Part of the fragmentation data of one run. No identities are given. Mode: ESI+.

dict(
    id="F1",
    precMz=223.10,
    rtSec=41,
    mzs=[205.0201, 204.0420, 195.0008, 182.0184, 180.9949, 180.0308, 177.0357, 163.0594, 153.0167, 138.9028],
    intensities=[100, 7, 20, 10, 14, 7, 36, 20, 7, 8]
)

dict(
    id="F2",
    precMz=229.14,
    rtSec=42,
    mzs=[211.0069, 201.0407, 193.0206, 187.9692, 187.0403, 183.1263, 169.9358, 169.0365, 146.9052, 128.9236],
    intensities=[100, 14, 7, 9, 12, 10, 8, 7, 22, 18]
)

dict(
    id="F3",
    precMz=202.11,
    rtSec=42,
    mzs=[184.9330, 184.0216, 174.1167, 169.9845, 159.9653, 155.8820, 142.0311, 139.9825, 125.9919, 124.9950],
    intensities=[25, 100, 13, 24, 24, 11, 16, 10, 22, 11]
)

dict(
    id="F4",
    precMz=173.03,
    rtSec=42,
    mzs=[154.9505, 144.9963, 131.8513],
    intensities=[23, 5, 100]
)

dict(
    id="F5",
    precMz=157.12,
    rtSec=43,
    mzs=[138.9686, 129.0195, 124.9254, 120.9426, 115.9375, 115.0143, 113.8917, 110.9074, 96.8795, 82.9725],
    intensities=[100, 8, 7, 5, 7, 10, 5, 14, 13, 4]
)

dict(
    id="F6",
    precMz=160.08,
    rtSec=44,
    mzs=[143.0922, 141.9512, 132.9436, 132.0910, 128.0932, 118.0415, 115.9046, 113.9535, 99.9858, 97.0077],
    intensities=[48, 100, 11, 34, 62, 22, 12, 58, 28, 14]
)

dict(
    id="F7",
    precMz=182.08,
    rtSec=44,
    mzs=[165.0066, 164.0029, 154.0356, 150.0237, 140.9389, 139.9832, 139.0986, 138.1290, 135.9680, 122.0162],
    intensities=[30, 100, 35, 36, 22, 93, 14, 40, 43, 14]
)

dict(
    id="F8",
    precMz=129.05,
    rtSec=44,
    mzs=[111.9616, 110.8978, 101.9888, 100.9213, 96.9081, 87.9053, 86.8919, 82.9726, 69.0288, 66.9436],
    intensities=[24, 100, 18, 14, 20, 13, 34, 45, 6, 6]
)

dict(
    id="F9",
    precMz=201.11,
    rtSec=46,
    mzs=[183.0133, 173.0889, 159.8902, 159.0857, 157.0781, 154.8430, 145.1668, 141.0009, 128.9527, 111.0076],
    intensities=[100, 19, 43, 17, 7, 13, 8, 11, 56, 15]
)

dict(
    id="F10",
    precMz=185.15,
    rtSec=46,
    mzs=[168.0212, 167.0101, 156.9609, 152.9847, 149.0052, 143.9151, 142.9880, 140.8908, 138.9382, 125.0228],
    intensities=[17, 100, 11, 14, 26, 17, 10, 13, 14, 10]
)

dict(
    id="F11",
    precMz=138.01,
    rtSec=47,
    mzs=[121.0993, 120.0282, 117.1336, 110.9100, 110.0273, 97.0096, 95.9396, 95.0542, 81.9308, 69.0281],
    intensities=[8, 23, 5, 7, 28, 20, 100, 5, 12, 6]
)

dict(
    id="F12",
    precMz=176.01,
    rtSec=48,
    mzs=[166.8805, 158.9409, 157.9914, 147.9836, 138.0409, 134.8397, 133.9331, 130.0093, 118.0595, 88.9316],
    intensities=[9, 32, 100, 47, 11, 22, 45, 39, 16, 10]
)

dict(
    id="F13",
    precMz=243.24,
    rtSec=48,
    mzs=[226.0367, 225.0120, 215.0999, 210.9861, 207.0007, 201.9897, 201.0281, 198.1963, 197.0997, 169.1295],
    intensities=[22, 100, 24, 24, 16, 25, 16, 82, 32, 10]
)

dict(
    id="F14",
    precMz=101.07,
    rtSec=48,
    mzs=[83.8963, 73.9844, 72.9574, 58.9163, 55.0462],
    intensities=[17, 100, 49, 85, 12]
)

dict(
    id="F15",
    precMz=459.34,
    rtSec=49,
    mzs=[451.2401, 441.0665, 413.0571, 395.2153, 385.0096, 372.9682, 372.2522, 371.3214, 347.3865, 287.1602],
    intensities=[100, 69, 39, 45, 39, 36, 57, 50, 37, 32]
)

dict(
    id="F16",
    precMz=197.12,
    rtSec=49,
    mzs=[180.0815, 178.9780, 169.0901, 161.0151, 155.9367, 154.9726, 152.1197, 151.0086, 140.9961, 137.0148],
    intensities=[9, 100, 19, 12, 11, 39, 9, 16, 16, 14]
)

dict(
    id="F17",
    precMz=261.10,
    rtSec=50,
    mzs=[243.8471, 243.0886, 241.9234, 233.1708, 219.9393, 219.1141, 218.1324, 216.1512, 215.2616, 201.1709],
    intensities=[7, 81, 8, 16, 14, 100, 8, 7, 19, 11]
)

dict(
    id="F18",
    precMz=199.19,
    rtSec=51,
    mzs=[181.9534, 180.9774, 171.0276, 163.0120, 157.8944, 156.9609, 153.0586, 139.0287, 134.9669, 110.9895],
    intensities=[12, 100, 9, 19, 60, 12, 14, 8, 7, 11]
)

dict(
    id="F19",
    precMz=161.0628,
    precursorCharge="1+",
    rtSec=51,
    mzs=[145.0018, 143.9810, 138.0227, 134.1453, 119.8664, 118.8791],
    intensities=[8, 11, 5, 10, 100, 30]
)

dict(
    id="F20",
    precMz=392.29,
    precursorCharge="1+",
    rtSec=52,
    mzs=[374.0366, 370.0628, 355.9070, 318.2025, 280.1902, 278.9390, 265.2222, 240.1061, 149.9461, 148.8934],
    intensities=[24, 9, 11, 11, 25, 9, 9, 10, 44, 100]
)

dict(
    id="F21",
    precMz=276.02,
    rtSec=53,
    mzs=[259.1841, 258.0410, 257.2095, 248.2980, 244.0548, 235.0690, 234.2080, 232.2724, 230.2386, 216.1495],
    intensities=[29, 100, 61, 40, 20, 22, 58, 23, 18, 18]
)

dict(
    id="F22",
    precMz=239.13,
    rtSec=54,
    mzs=[222.1015, 221.0629, 211.1319, 203.1799, 198.0159, 196.9986, 194.9600, 193.1700, 180.0870, 151.1481],
    intensities=[8, 100, 14, 7, 12, 11, 12, 10, 6, 8]
)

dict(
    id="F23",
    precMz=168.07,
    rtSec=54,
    mzs=[150.9940, 149.9595, 140.0088, 138.0145, 125.9670, 123.9741, 108.9989, 107.9334, 97.9959],
    intensities=[7, 46, 10, 9, 100, 9, 5, 5, 6]
)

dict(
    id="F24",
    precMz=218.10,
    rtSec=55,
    mzs=[200.9313, 200.0365, 190.0724, 185.9768, 176.9226, 176.0156, 172.0839, 167.9541, 138.0800, 125.9749],
    intensities=[13, 95, 23, 62, 52, 17, 12, 100, 13, 27]
)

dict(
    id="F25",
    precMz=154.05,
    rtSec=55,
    mzs=[137.1024, 135.9884, 132.9914, 126.9910, 125.9361, 112.9887, 111.9240, 110.9425, 109.9142, 107.8951],
    intensities=[15, 74, 6, 12, 31, 9, 100, 10, 11, 10]
)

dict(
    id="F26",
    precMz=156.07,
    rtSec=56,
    mzs=[138.9749, 137.9722, 128.9527, 127.9880, 113.9169, 112.0057, 111.0755, 109.9361, 96.0349, 85.9659],
    intensities=[10, 83, 5, 26, 100, 4, 6, 31, 6, 5]
)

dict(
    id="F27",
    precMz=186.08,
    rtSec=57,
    mzs=[168.9626, 167.9753, 158.0400, 144.0206, 141.9076, 139.9594, 137.9868, 127.0013, 125.9434],
    intensities=[5, 100, 5, 26, 11, 10, 8, 7, 29]
)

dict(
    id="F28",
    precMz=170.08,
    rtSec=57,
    mzs=[152.9874, 151.9794, 142.0026, 127.9903, 125.9455, 123.9315, 110.8957, 109.8987],
    intensities=[8, 100, 12, 60, 8, 8, 10, 20]
)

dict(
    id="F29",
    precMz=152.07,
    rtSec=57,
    mzs=[135.0226, 134.0037, 125.0101, 123.9637, 110.9377, 110.0180, 109.0309, 95.9709, 82.9303],
    intensities=[17, 32, 12, 23, 19, 100, 5, 4, 17]
)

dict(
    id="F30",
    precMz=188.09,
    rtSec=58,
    mzs=[170.9722, 170.0119, 160.1366, 155.9118, 146.0190, 141.9813, 128.9606, 127.9711, 125.9987, 59.9628],
    intensities=[26, 100, 8, 10, 14, 16, 5, 15, 39, 5]
)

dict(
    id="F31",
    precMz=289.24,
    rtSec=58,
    mzs=[272.2392, 271.0084, 260.9081, 253.0255, 246.9863, 243.1069, 230.2180, 227.0295, 225.1517, 193.2357],
    intensities=[7, 100, 33, 35, 12, 35, 9, 7, 7, 7]
)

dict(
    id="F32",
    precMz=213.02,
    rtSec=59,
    mzs=[196.0834, 195.0339, 194.1425, 185.1118, 177.0327, 169.0003, 168.0316, 167.0926, 152.9904, 125.0536],
    intensities=[8, 100, 22, 8, 20, 8, 7, 10, 8, 8]
)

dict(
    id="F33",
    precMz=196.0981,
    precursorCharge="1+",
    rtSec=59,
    mzs=[179.0138, 178.0671, 177.1280, 168.0375, 160.9635, 154.8922, 154.0110, 153.0645, 150.0295, 136.0553],
    intensities=[28, 100, 16, 28, 16, 71, 60, 13, 17, 14]
)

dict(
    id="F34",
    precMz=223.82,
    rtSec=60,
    mzs=[206.0758, 204.9465, 196.2262, 195.0901, 182.9020, 181.9561, 181.0292, 178.1654, 177.0924, 163.0151],
    intensities=[56, 100, 17, 23, 54, 15, 25, 36, 59, 31]
)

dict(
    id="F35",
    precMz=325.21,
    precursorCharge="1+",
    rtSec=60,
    mzs=[307.0986, 269.1644, 268.0594],
    intensities=[12, 100, 31]
)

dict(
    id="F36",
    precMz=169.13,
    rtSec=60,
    mzs=[152.0311, 151.0036, 141.0146, 139.0210, 126.9385, 125.9525, 122.9314, 112.9954, 111.0013, 109.0800],
    intensities=[21, 100, 35, 10, 52, 15, 18, 9, 47, 21]
)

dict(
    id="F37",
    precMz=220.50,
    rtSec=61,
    mzs=[204.1340, 203.1042, 201.9963, 193.0638, 192.0460, 178.9802, 178.0857, 176.1465, 175.1008, 161.2020],
    intensities=[18, 84, 100, 30, 40, 53, 56, 20, 23, 21]
)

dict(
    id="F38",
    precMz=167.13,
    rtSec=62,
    mzs=[149.9427, 148.9995, 139.9772, 139.0165, 125.8647, 125.0031, 122.9578, 120.9868, 110.9935, 109.0135],
    intensities=[27, 42, 25, 15, 34, 100, 4, 7, 99, 6]
)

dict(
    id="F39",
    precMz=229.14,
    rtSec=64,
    mzs=[210.9767, 200.8878, 196.8894, 193.1694, 187.8949, 186.9702, 183.0703, 169.9172, 146.8828, 128.9159],
    intensities=[100, 8, 6, 12, 9, 10, 8, 9, 33, 27]
)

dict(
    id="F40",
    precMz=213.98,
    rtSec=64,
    mzs=[196.0281, 195.0525, 186.0764, 177.0769, 172.9172, 171.9820, 171.1328, 170.0912, 157.8606, 128.1669],
    intensities=[100, 50, 20, 17, 56, 19, 17, 19, 50, 32]
)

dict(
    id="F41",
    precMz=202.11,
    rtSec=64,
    mzs=[184.0343, 174.1830, 170.0750, 160.9710, 159.9921, 155.9683, 142.0739, 129.8860, 126.0767, 125.0634],
    intensities=[100, 21, 28, 26, 18, 29, 27, 21, 22, 17]
)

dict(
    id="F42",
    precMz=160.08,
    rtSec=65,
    mzs=[142.8521, 142.0029, 132.0821, 128.1633, 117.9526, 115.9392, 115.0207, 114.0565, 102.9258, 60.0509],
    intensities=[10, 100, 7, 25, 17, 13, 8, 43, 11, 10]
)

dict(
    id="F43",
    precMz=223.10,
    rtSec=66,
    mzs=[207.0482, 206.2547, 205.0108, 195.0597, 182.0758, 180.9432, 178.0191, 177.0828, 163.0048, 148.9605],
    intensities=[11, 9, 100, 34, 27, 19, 8, 65, 23, 8]
)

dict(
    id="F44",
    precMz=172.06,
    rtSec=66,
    mzs=[155.0611, 153.9071, 150.8898, 144.0668, 130.8952, 129.9621, 125.9253, 115.8729, 89.9196, 88.8901],
    intensities=[47, 100, 22, 24, 33, 31, 29, 26, 21, 32]
)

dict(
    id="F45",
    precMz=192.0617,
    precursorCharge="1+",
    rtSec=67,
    mzs=[174.0907, 168.8736, 164.0371, 155.9978, 150.9287, 149.9660, 118.9518],
    intensities=[13, 6, 21, 18, 100, 14, 11]
)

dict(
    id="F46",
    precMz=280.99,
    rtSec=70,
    mzs=[263.0485, 262.1229, 257.0743, 252.9362, 239.7925, 239.0232, 237.0274, 236.1924, 235.0794],
    intensities=[13, 4, 6, 5, 100, 6, 6, 8, 11]
)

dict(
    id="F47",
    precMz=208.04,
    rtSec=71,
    mzs=[195.7954, 191.2392, 190.0465, 188.0447, 186.9164, 184.9800, 181.1232, 166.8786, 164.0204, 162.0021],
    intensities=[13, 9, 100, 12, 12, 13, 9, 63, 9, 11]
)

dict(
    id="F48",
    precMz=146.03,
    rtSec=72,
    mzs=[133.8998, 129.0029, 128.0894, 125.9577, 125.1333, 118.0399, 110.0228, 104.0105, 101.9542, 94.0661],
    intensities=[26, 9, 22, 6, 100, 11, 15, 59, 5, 11]
)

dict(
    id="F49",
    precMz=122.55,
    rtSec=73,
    mzs=[103.9345, 101.9914, 94.9469],
    intensities=[100, 58, 11]
)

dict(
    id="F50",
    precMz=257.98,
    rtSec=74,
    mzs=[239.8027, 238.9409, 234.8501, 229.0072, 216.8423, 216.0014, 214.9178, 211.9913, 198.8947],
    intensities=[42, 9, 14, 5, 100, 12, 6, 5, 14]
)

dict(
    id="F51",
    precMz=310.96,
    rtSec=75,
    mzs=[292.9993, 292.1385, 282.8719, 269.9243, 269.0531, 267.9957, 266.8438, 265.0005, 236.9129, 181.8938],
    intensities=[23, 5, 14, 100, 12, 14, 56, 13, 10, 6]
)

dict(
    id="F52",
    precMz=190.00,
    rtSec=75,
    mzs=[181.0674, 178.0404, 173.0583, 172.0463, 167.0217, 162.1227, 148.9076, 147.1184, 146.0196, 143.9467],
    intensities=[8, 22, 18, 39, 19, 23, 100, 8, 17, 14]
)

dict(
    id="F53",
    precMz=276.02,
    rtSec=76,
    mzs=[263.7057, 258.9381, 258.0951, 257.0266, 248.8954, 234.8984, 233.1619, 230.8724, 230.0926, 207.8298],
    intensities=[9, 16, 49, 15, 8, 100, 10, 8, 13, 15]
)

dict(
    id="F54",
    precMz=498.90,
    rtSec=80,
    mzs=[430.7183, 362.7560, 226.9198],
    intensities=[100, 57, 10]
)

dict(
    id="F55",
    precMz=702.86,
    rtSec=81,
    mzs=[634.5425, 566.7347, 498.7368, 430.7898, 362.7241],
    intensities=[35, 100, 10, 40, 4]
)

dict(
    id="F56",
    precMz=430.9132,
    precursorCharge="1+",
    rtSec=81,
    mzs=[362.7534, 294.7612, 226.8508],
    intensities=[100, 13, 13]
)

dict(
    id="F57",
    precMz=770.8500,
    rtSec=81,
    mzs=[702.5212, 634.6582, 566.6299, 498.7633, 430.7646],
    intensities=[81, 100, 29, 26, 12]
)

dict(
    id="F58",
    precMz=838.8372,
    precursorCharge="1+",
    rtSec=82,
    mzs=[770.5923, 702.5270, 634.6345, 566.6597, 430.7415],
    intensities=[39, 100, 16, 25, 9]
)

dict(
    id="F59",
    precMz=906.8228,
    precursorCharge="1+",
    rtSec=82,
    mzs=[872.6401, 838.5642, 770.5346, 769.9643, 702.6198, 634.6256, 566.7141, 498.7231, 430.8058],
    intensities=[6, 52, 100, 8, 54, 42, 11, 8, 7]
)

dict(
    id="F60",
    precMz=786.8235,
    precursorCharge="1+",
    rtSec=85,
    mzs=[718.5776, 702.5328, 650.6263, 634.6582, 582.6254, 566.7067, 514.7281, 446.7466, 378.7553],
    intensities=[69, 12, 100, 6, 22, 5, 30, 10, 5]
)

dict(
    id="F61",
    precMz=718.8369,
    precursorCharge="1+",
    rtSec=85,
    mzs=[650.5413, 634.7236, 582.6530, 566.6933, 514.6573, 446.7473, 430.7890],
    intensities=[37, 5, 100, 4, 10, 40, 4]
)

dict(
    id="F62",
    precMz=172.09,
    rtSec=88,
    mzs=[163.0439, 155.0113, 153.9673, 148.8989, 143.9083, 130.8323, 129.9340, 115.8714, 112.0119, 89.0506],
    intensities=[22, 42, 100, 12, 19, 18, 14, 21, 18, 17]
)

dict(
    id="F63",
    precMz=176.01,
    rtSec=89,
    mzs=[163.9004, 159.0994, 157.9184, 154.8983, 152.9246, 148.0085, 134.0829, 132.0091, 129.9911, 116.0252],
    intensities=[6, 15, 100, 9, 7, 10, 9, 11, 28, 7]
)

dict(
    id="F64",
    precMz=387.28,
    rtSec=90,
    mzs=[378.3120, 369.0432, 343.2198, 330.2033, 329.2098, 318.8121, 283.2462, 214.1073],
    intensities=[7, 9, 5, 6, 100, 22, 4, 20]
)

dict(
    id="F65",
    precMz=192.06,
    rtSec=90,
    mzs=[183.0658, 175.0841, 174.0443, 170.9380, 164.0546, 162.0312, 150.9556, 149.9458, 119.0587, 117.9491],
    intensities=[44, 11, 100, 11, 15, 18, 22, 22, 8, 19]
)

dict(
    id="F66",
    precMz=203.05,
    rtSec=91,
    mzs=[186.0920, 185.0233, 182.8181, 175.1051, 174.1674, 173.1369, 171.2051, 161.1316, 157.1087, 143.0170],
    intensities=[19, 100, 13, 31, 9, 8, 21, 12, 18, 8]
)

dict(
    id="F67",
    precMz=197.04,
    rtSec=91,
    mzs=[188.0695, 179.9609, 179.0041, 175.8912, 169.0237, 166.8810, 154.9676, 151.9537, 150.9735, 141.1008],
    intensities=[37, 14, 70, 15, 13, 13, 22, 15, 100, 12]
)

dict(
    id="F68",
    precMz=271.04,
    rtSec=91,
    mzs=[262.1820, 256.2364, 253.7586, 252.9979, 252.0652, 243.0813, 235.1796, 228.9524, 225.0399, 203.0615],
    intensities=[20, 9, 5, 60, 10, 6, 7, 5, 100, 5]
)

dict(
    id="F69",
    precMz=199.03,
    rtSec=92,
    mzs=[190.1707, 181.0000, 163.1388, 157.9296, 106.9964, 96.9186, 94.9282, 92.9445, 82.9933, 68.8971],
    intensities=[49, 34, 7, 100, 9, 14, 7, 7, 10, 6]
)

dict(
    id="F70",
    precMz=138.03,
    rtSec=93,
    mzs=[121.0250, 120.0340, 111.0203, 110.0600, 108.9449, 102.0021, 97.0517, 95.9692, 81.9879, 68.9775],
    intensities=[16, 48, 28, 49, 7, 7, 14, 100, 6, 13]
)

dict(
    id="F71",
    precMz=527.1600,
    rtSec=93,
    mzs=[517.7864, 510.2023, 509.1710, 508.2920, 480.9286, 467.1395, 437.1483, 407.1111, 365.0778, 347.0966],
    intensities=[17, 24, 100, 15, 10, 23, 98, 10, 51, 50]
)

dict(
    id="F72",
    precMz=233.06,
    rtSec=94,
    mzs=[233.0620, 223.7994, 216.0402, 215.0372, 205.1090, 191.0143, 189.1007, 187.0164, 172.9757, 142.9936],
    intensities=[47, 31, 12, 100, 22, 19, 12, 27, 13, 16]
)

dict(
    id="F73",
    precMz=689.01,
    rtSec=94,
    mzs=[671.8325, 671.1544, 670.1724, 629.2017, 599.2481, 569.0618, 527.1997, 509.1723, 365.1859, 347.1448],
    intensities=[29, 99, 79, 27, 34, 43, 100, 55, 25, 26]
)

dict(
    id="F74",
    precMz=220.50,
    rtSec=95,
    mzs=[212.1402, 210.9637, 203.0307, 202.0690, 199.8046, 191.9870, 187.9481, 178.9826, 160.9251, 159.9396],
    intensities=[25, 43, 40, 100, 30, 19, 22, 20, 17, 36]
)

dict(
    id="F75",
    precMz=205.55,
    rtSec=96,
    mzs=[196.0441, 187.9921, 186.9717, 177.9919, 177.0144, 163.9658, 162.9991, 159.0256, 146.0455, 145.0022],
    intensities=[15, 49, 100, 31, 41, 26, 53, 18, 12, 15]
)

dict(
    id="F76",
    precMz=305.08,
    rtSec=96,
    mzs=[288.0551, 287.0382, 286.1766, 284.2455, 269.2155, 261.0579, 259.0545, 245.0508, 215.0533, 173.0010],
    intensities=[10, 100, 22, 7, 8, 13, 7, 23, 17, 28]
)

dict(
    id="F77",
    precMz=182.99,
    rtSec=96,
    mzs=[174.1731, 165.9339, 165.1008, 156.1819, 154.9751, 153.1267, 141.8784, 123.0347],
    intensities=[90, 5, 74, 4, 6, 13, 100, 6]
)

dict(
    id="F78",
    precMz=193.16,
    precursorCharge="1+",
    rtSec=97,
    mzs=[175.0366, 174.1249, 157.1299, 156.0254],
    intensities=[65, 100, 8, 12]
)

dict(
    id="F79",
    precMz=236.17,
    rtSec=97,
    mzs=[226.7522, 218.0482, 200.1342, 178.0095],
    intensities=[5, 16, 100, 11]
)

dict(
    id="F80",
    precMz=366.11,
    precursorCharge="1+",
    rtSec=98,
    mzs=[357.1005, 348.9778, 348.1005, 347.0807, 307.0744, 305.2664, 276.1816, 275.1302, 203.0558, 174.1147],
    intensities=[9, 15, 66, 100, 8, 10, 8, 30, 20, 45]
)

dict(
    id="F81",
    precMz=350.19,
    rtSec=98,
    mzs=[341.6890, 341.0139, 333.0591, 332.1894, 314.1199, 308.6761, 304.0400, 288.2464, 260.2630, 200.1338],
    intensities=[17, 28, 36, 100, 9, 10, 14, 9, 13, 44]
)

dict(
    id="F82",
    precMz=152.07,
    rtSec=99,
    mzs=[134.9683, 133.9249, 124.0320, 110.8979, 109.8769, 82.9114],
    intensities=[6, 24, 18, 31, 100, 69]
)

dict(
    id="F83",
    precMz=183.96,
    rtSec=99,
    mzs=[174.1516, 166.9736, 165.9841, 165.0315, 156.0741, 152.0553, 142.8642, 141.9407, 126.0272, 123.9708],
    intensities=[29, 9, 75, 18, 21, 14, 47, 100, 9, 44]
)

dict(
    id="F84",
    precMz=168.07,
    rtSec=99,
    mzs=[149.9872, 140.1229, 138.0354, 125.9658, 123.9418, 107.9526],
    intensities=[49, 8, 4, 100, 6, 4]
)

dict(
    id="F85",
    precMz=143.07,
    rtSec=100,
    mzs=[134.1137, 126.0194, 124.8804, 114.9540, 110.9115, 101.8841, 100.8750, 96.9660, 82.9376, 70.9925],
    intensities=[4, 5, 100, 10, 26, 19, 11, 26, 7, 8]
)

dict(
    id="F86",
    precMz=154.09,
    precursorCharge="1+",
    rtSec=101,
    mzs=[136.9991, 135.9241, 125.9544, 122.0369, 112.9948, 111.9235, 108.1059, 97.9478, 96.0610, 94.9329],
    intensities=[8, 54, 57, 9, 5, 100, 5, 5, 6, 7]
)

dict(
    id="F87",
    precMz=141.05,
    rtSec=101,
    mzs=[124.0420, 122.8912, 112.9115, 108.8495, 98.8652, 97.9815, 97.0776, 94.9482, 80.9183, 70.8879],
    intensities=[6, 100, 30, 56, 22, 9, 10, 24, 14, 6]
)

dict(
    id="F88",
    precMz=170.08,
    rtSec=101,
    mzs=[153.0336, 151.9934, 142.0274, 138.0048, 127.9803, 125.9999, 124.0019, 110.9492, 109.9815, 81.9589],
    intensities=[6, 76, 15, 7, 100, 4, 7, 9, 22, 6]
)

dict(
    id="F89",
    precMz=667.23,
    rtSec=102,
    mzs=[658.1428, 649.2197, 648.0431, 632.0649, 627.7632, 623.4235, 603.2078, 582.8049, 569.1149, 525.1893],
    intensities=[27, 100, 28, 25, 22, 46, 25, 23, 39, 25]
)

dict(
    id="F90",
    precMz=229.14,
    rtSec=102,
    mzs=[212.0366, 211.0064, 201.1413, 193.1107, 183.0730, 169.9261, 168.9112, 146.9273, 128.9800, 124.0169],
    intensities=[6, 100, 8, 10, 10, 6, 6, 20, 15, 10]
)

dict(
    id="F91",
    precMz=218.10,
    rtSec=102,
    mzs=[200.0871, 190.0575, 185.9588, 176.9170, 176.0326, 172.0841, 167.9695, 159.0537, 138.0648, 125.9260],
    intensities=[100, 32, 52, 24, 24, 18, 90, 11, 12, 22]
)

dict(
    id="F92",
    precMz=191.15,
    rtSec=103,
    mzs=[173.1231, 163.1379, 149.9207, 149.0349, 147.1521, 145.0715, 135.0413, 131.0521, 109.0183],
    intensities=[100, 22, 9, 21, 5, 10, 7, 6, 8]
)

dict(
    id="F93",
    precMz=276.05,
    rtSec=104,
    mzs=[259.1279, 258.1647, 257.0939, 248.2231, 240.0788, 234.9062, 234.0646, 230.0819, 217.0451, 216.1669],
    intensities=[18, 100, 43, 15, 15, 16, 17, 15, 22, 14]
)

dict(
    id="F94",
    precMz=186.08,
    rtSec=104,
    mzs=[167.9848, 158.0341, 154.1379, 144.8681, 143.9959, 142.0159, 140.0896, 137.9849, 128.0004, 125.9187],
    intensities=[100, 6, 5, 4, 24, 12, 8, 9, 31, 25]
)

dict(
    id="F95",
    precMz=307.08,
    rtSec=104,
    mzs=[298.0471, 290.0765, 289.0861, 288.1259, 271.0245, 263.1424, 262.1198, 261.0543, 176.9516, 129.9336],
    intensities=[20, 15, 100, 37, 11, 11, 9, 13, 30, 66]
)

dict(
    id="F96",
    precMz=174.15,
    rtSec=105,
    mzs=[156.0699, 138.0659, 115.9801, 113.9384, 98.0381],
    intensities=[100, 5, 10, 6, 15]
)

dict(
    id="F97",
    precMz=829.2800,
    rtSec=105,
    mzs=[811.0920, 797.8315, 793.3980, 792.2488, 779.5413, 735.7354, 730.9702, 682.6959, 440.1386, 325.2279],
    intensities=[100, 47, 23, 33, 34, 30, 37, 32, 21, 25]
)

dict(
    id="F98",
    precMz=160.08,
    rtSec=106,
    mzs=[142.8975, 141.9919, 139.1280, 132.0587, 127.9992, 117.9898, 113.9028, 103.8682, 100.9869, 59.9005],
    intensities=[11, 100, 8, 15, 14, 25, 14, 7, 57, 41]
)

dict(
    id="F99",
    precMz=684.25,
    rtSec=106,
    mzs=[672.3361, 667.0522, 666.2388, 665.3502, 653.1302, 649.0308, 648.1177, 640.3364, 467.2669, 466.3901],
    intensities=[25, 21, 100, 48, 23, 17, 35, 47, 17, 23]
)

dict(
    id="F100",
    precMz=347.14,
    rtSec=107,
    mzs=[329.1323, 328.0727, 303.0312, 288.0128, 244.0836, 227.0883, 209.0853],
    intensities=[13, 4, 100, 6, 6, 12, 5]
)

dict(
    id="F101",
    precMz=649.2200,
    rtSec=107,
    mzs=[640.6224, 631.1422, 630.5886, 613.0992, 607.6520, 603.0370, 575.4365, 558.8206, 517.2590, 324.9950],
    intensities=[17, 100, 19, 36, 19, 17, 23, 19, 18, 28]
)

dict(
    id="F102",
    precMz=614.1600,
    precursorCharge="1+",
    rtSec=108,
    mzs=[605.5342, 604.4005, 596.8486, 596.0712, 595.1901, 567.9446, 485.0727, 484.0695, 356.0276, 355.0382],
    intensities=[12, 9, 14, 72, 23, 12, 100, 84, 30, 72]
)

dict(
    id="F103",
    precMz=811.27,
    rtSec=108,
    mzs=[802.2481, 793.9346, 793.2647, 790.4859, 786.3165, 779.2914, 770.6501, 762.1217, 721.6989, 712.9674],
    intensities=[25, 22, 100, 31, 25, 45, 24, 25, 23, 28]
)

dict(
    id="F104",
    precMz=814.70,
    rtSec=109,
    mzs=[796.9003, 776.1412, 770.3180, 750.7739, 734.6503, 722.2998, 713.2973, 684.2498, 497.2089, 379.3860],
    intensities=[100, 47, 59, 97, 47, 51, 42, 33, 48, 36]
)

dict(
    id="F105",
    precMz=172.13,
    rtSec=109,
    mzs=[154.9363, 154.0165, 144.0319, 130.9283, 130.0108, 125.9401, 113.9646, 112.9486, 111.9713, 95.9431],
    intensities=[9, 100, 10, 12, 26, 17, 39, 26, 13, 12]
)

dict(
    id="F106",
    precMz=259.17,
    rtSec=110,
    mzs=[242.1114, 241.0500, 240.1781, 230.9528, 217.0567, 215.1304, 214.1076, 213.0456, 200.1223, 143.0117],
    intensities=[17, 100, 19, 16, 10, 12, 16, 98, 11, 66]
)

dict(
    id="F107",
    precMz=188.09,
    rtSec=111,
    mzs=[169.9914, 159.9817, 156.1527, 146.0367, 141.9928, 128.9261, 128.0545, 125.8907, 110.9635, 83.9148],
    intensities=[100, 11, 14, 23, 26, 7, 25, 27, 7, 9]
)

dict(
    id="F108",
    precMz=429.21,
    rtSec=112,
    mzs=[412.1932, 411.1072, 393.1440, 385.1263, 383.3005, 369.4068, 342.1679, 270.1232, 269.0600, 174.1043],
    intensities=[27, 38, 6, 7, 8, 6, 5, 5, 5, 100]
)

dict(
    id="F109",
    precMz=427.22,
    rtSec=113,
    mzs=[418.2079, 410.0726, 409.1241, 383.2135, 381.2177, 367.0047, 336.8353, 287.1081, 268.9582, 174.0532],
    intensities=[7, 9, 53, 9, 7, 9, 7, 8, 20, 100]
)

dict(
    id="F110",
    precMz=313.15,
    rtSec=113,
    mzs=[295.9977, 295.1004, 285.0457, 276.9227, 269.2256, 267.1275, 254.0600, 251.0979, 199.0458, 174.1693],
    intensities=[12, 100, 12, 7, 6, 14, 7, 9, 6, 58]
)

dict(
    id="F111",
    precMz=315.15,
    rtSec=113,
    mzs=[296.9339, 285.1733, 279.1306, 271.0958, 269.1707, 256.0826, 255.1635, 241.1343, 201.0788, 174.1428],
    intensities=[100, 5, 14, 15, 19, 9, 16, 13, 4, 24]
)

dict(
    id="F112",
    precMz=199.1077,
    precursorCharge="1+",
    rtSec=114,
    mzs=[139.0252, 109.9736],
    intensities=[100, 10]
)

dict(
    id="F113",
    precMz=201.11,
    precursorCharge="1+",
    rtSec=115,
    mzs=[183.0029, 173.0585, 169.1496, 160.0022, 155.0937, 141.0128, 139.9708, 139.0041, 128.9431, 110.8789],
    intensities=[100, 9, 15, 10, 14, 68, 31, 45, 38, 12]
)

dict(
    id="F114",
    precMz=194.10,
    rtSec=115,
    mzs=[177.1143, 175.9580, 175.1092, 166.1713, 151.9950, 148.0760, 138.0117, 137.0540, 135.0833, 87.9577],
    intensities=[28, 100, 29, 20, 31, 22, 13, 13, 14, 15]
)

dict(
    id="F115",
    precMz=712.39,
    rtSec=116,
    mzs=[694.6404, 694.0674, 685.6981, 676.1470, 668.3144, 650.2297, 617.7518, 614.0906, 610.5156, 466.2427],
    intensities=[42, 100, 34, 51, 33, 23, 18, 79, 30, 20]
)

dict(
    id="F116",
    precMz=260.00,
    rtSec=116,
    mzs=[243.1960, 242.0337, 241.0416, 232.0469, 218.8538, 218.1246, 214.0121, 213.0398, 199.9770, 143.0711],
    intensities=[36, 100, 71, 24, 61, 23, 27, 29, 35, 26]
)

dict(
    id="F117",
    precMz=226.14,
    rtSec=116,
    mzs=[209.2131, 208.0608, 198.0950, 190.1390, 184.9804, 184.0340, 182.0365, 179.9844, 166.0671, 137.9257],
    intensities=[19, 100, 16, 14, 29, 11, 8, 23, 26, 6]
)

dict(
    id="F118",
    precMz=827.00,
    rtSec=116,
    mzs=[809.3280, 808.6088, 807.6554, 781.1799, 746.3367, 728.2245, 621.9471, 586.3535, 551.4926, 295.2268],
    intensities=[63, 100, 54, 45, 71, 63, 38, 55, 64, 37]
)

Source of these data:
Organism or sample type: Ircinia campana
MS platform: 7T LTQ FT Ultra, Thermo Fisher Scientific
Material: seawater dissolved organic matter extract
Setting: near-shore hard bottom reef
Treatment: exhalent seawater
Method: reverse phase LC, positive ESI, FT-ICR
Study: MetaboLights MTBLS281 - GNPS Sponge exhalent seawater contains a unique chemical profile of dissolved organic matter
